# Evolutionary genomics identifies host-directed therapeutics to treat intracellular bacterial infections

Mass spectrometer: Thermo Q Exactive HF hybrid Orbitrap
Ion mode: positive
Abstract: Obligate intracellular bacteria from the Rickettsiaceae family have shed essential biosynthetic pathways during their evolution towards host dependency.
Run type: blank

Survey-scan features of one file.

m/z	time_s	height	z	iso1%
187.0001	507	7.6e4	-	-
255.1008	507	6.0e5	-	-
252.1439	507	5.7e5	1	11
234.9563	507	4.1e5	-	-
261.9173	507	1.3e5	-	-
236.0731	508	1.1e5	-	-
87.0917	508	1.2e6	1	5
214.0737	508	2.9e5	-	-
213.2116	508	1.1e5	-	-
214.9725	508	1.1e5	-	-
214.1015	508	7.8e5	-	-
214.1051	508	3.4e5	-	-
214.1459	508	2.6e5	-	-
348.8570	508	9.0e4	-	-
77.0390	509	4.7e5	-	-
193.9297	509	1.6e5	-	-
148.0603	509	1.1e5	-	-
172.1525	509	9.8e4	-	-
136.0617	509	8.3e5	-	-
332.9332	509	2.0e5	-	-
322.0766	509	1.6e5	-	-
96.0444	509	1.2e5	-	-
196.1556	509	9.7e4	-	-
157.0768	510	9.2e5	-	-
347.9812	510	1.7e5	-	-
423.9762	510	1.3e5	-	-
316.0440	510	1.1e5	-	-
197.1676	510	1.1e5	-	-
296.0100	510	7.5e4	-	-
325.9995	511	3.0e5	-	-
170.0785	511	2.8e5	-	-
218.0671	511	2.7e5	-	-
166.0532	511	1.5e5	-	-
76.0363	511	1.4e5	-	-
206.1020	511	1.2e5	-	-
155.0642	511	1.1e5	-	-
169.0720	511	1.1e6	-	-
135.0811	511	4.3e5	-	-
401.1187	511	3.0e5	-	-
269.0491	511	2.7e5	-	-
168.0656	511	2.1e5	-	-
156.0613	511	1.4e5	-	-
342.1682	511	1.2e5	-	-
368.1751	511	1.1e5	-	-
400.1118	511	1.0e5	-	-
537.5348	511	9.7e4	-	-
273.0201	511	8.5e4	-	-
536.1649	511	8.2e4	-	-
403.1175	511	8.1e4	-	-
239.1489	511	7.5e4	-	-
156.0705	512	9.7e5	-	-
369.1814	512	9.1e5	1	13
175.1026	512	7.6e5	-	-
175.0931	512	4.9e5	-	-
195.0792	512	4.1e5	-	-
212.0590	512	2.2e5	-	-
75.0301	512	2.1e5	-	-
106.0801	512	2.0e5	-	-
391.1635	512	1.6e5	-	-
499.0957	512	1.6e5	-	-
191.1277	512	1.5e5	-	-
279.1588	512	1.5e5	-	-
423.1007	512	1.3e5	-	-
60.0748	512	1.1e5	-	-
328.0114	512	1.0e5	-	-
158.1539	512	9.9e4	-	-
521.0776	512	9.5e4	-	-
348.1889	512	9.1e4	-	-
601.1317	512	7.6e4	-	-
115.0947	512	7.6e4	-	-
89.0757	512	9.5e5	-	-
88.0695	512	8.8e5	-	-
102.1277	512	7.3e5	-	-
81.0640	512	3.4e5	-	-
234.0969	512	3.0e5	-	-
172.0910	512	2.9e5	-	-
218.1405	512	1.6e5	-	-
171.0845	512	9.6e4	-	-
388.3419	512	8.6e4	-	-
116.1434	512	8.2e4	-	-
180.9896	512	8.2e4	-	-
147.0764	513	2.6e5	-	-
208.1540	513	1.0e5	-	-
324.1974	513	6.5e5	-	-
225.1688	513	4.2e5	-	-
379.1231	513	1.8e5	-	-
144.1018	513	9.2e4	-	-
214.1087	513	1.9e5	-	-
214.1012	514	6.7e5	-	-
142.9965	514	1.3e5	-	-
133.0687	514	9.8e5	-	-
150.0952	514	8.8e5	-	-
173.0835	514	5.9e5	-	-
105.0961	514	3.9e5	-	-
152.6366	514	3.6e5	-	-
151.5815	514	3.0e5	-	-
86.0569	514	3.0e5	-	-
107.0703	514	2.4e5	-	-
61.0494	514	1.1e5	-	-
107.0863	515	9.3e5	-	-
146.1651	515	7.1e5	-	-
508.2279	515	5.8e5	-	-
136.0783	515	3.4e5	-	-
190.0636	515	2.8e5	-	-
198.1235	515	2.8e5	-	-
214.0305	515	2.8e5	-	-
157.0631	515	2.1e5	-	-
105.0448	515	1.5e5	-	-
84.0444	515	1.4e5	-	-
510.2284	515	1.3e5	-	-
326.1936	515	1.2e5	-	-
302.2018	515	7.9e5	-	-
159.0303	515	2.9e5	-	-
507.2209	515	2.0e5	-	-
371.3152	515	1.1e5	-	-
325.1902	516	9.0e5	-	-
357.1273	516	4.7e5	-	-
455.1042	516	2.6e5	-	-
196.1454	516	2.2e5	-	-
202.1225	516	2.1e5	-	-
324.1840	516	1.9e5	-	-
156.0792	516	3.2e5	-	-
144.0655	516	1.5e5	-	-
214.1012	517	6.0e5	-	-
112.1120	517	4.1e5	-	-
234.1151	517	1.0e5	-	-
197.1671	517	9.2e4	-	-
214.1491	517	2.1e5	-	-
445.1485	517	2.1e5	-	-
135.0531	517	1.4e5	-	-
347.1720	517	1.4e5	-	-
328.0114	517	9.8e4	-	-
232.1138	517	9.0e4	-	-
196.0717	517	3.0e5	-	-
247.0534	517	1.9e5	-	-
304.0037	517	1.8e5	-	-
60.0639	517	1.3e5	-	-
379.1099	517	1.3e5	-	-
477.0858	517	1.3e5	-	-
135.1015	518	8.2e5	-	-
285.2198	518	3.1e5	-	-
196.1797	518	2.3e5	-	-
314.0880	518	1.5e5	-	-
136.0784	518	1.4e5	-	-
401.9806	518	1.4e5	-	-
412.0648	518	1.4e5	-	-
76.0392	518	8.9e4	-	-
218.1534	518	7.7e4	-	-
95.0491	518	6.7e5	-	-
142.0039	518	1.7e5	-	-
141.1134	518	1.3e5	-	-
106.0499	519	1.2e6	-	-
325.9857	519	1.5e5	-	-
98.0600	519	1.1e5	-	-
199.1693	519	1.0e5	-	-
111.0553	519	1.0e5	-	-
91.0581	519	1.0e6	-	-
108.0624	519	6.3e5	-	-
271.0491	519	2.4e5	-	-
369.0258	519	2.4e5	-	-
86.0792	519	2.2e5	-	-
153.0325	519	1.6e5	-	-
343.1359	519	1.3e5	-	-
380.9233	519	9.5e4	-	-
88.0393	519	9.2e4	-	-
114.0662	520	2.7e5	-	-
260.9646	520	2.6e5	-	-
208.9935	520	1.4e5	-	-
282.9466	520	1.1e5	-	-
214.0996	520	5.4e5	-	-
235.1536	520	7.8e4	-	-
301.9914	520	9.0e4	-	-
228.2320	520	8.7e4	-	-
344.0587	521	1.1e5	-	-
225.1687	521	9.8e4	-	-
349.1175	521	9.1e4	-	-
167.1071	521	8.3e4	-	-
142.9480	521	4.6e5	-	-
240.9249	521	1.3e5	-	-
181.9880	521	8.5e4	-	-
450.0183	521	7.8e4	-	-
64.0159	522	3.7e5	-	-
234.9562	522	3.5e5	-	-
291.9066	522	2.4e5	-	-
196.1781	522	2.4e5	-	-
322.0766	522	1.9e5	-	-
332.9332	522	1.5e5	-	-
229.1912	522	1.0e5	-	-
370.8390	522	1.0e5	-	-
313.8885	522	1.4e5	-	-
262.9068	522	1.2e5	-	-
193.9297	522	1.0e5	-	-
83.0604	522	4.4e5	-	-
213.0904	522	2.1e5	-	-
261.9174	522	1.1e5	-	-
138.9952	522	1.1e5	-	-
184.0580	522	1.0e5	-	-
88.0757	523	7.1e5	-	-
86.0568	523	4.1e5	-	-
186.9809	523	9.5e4	-	-
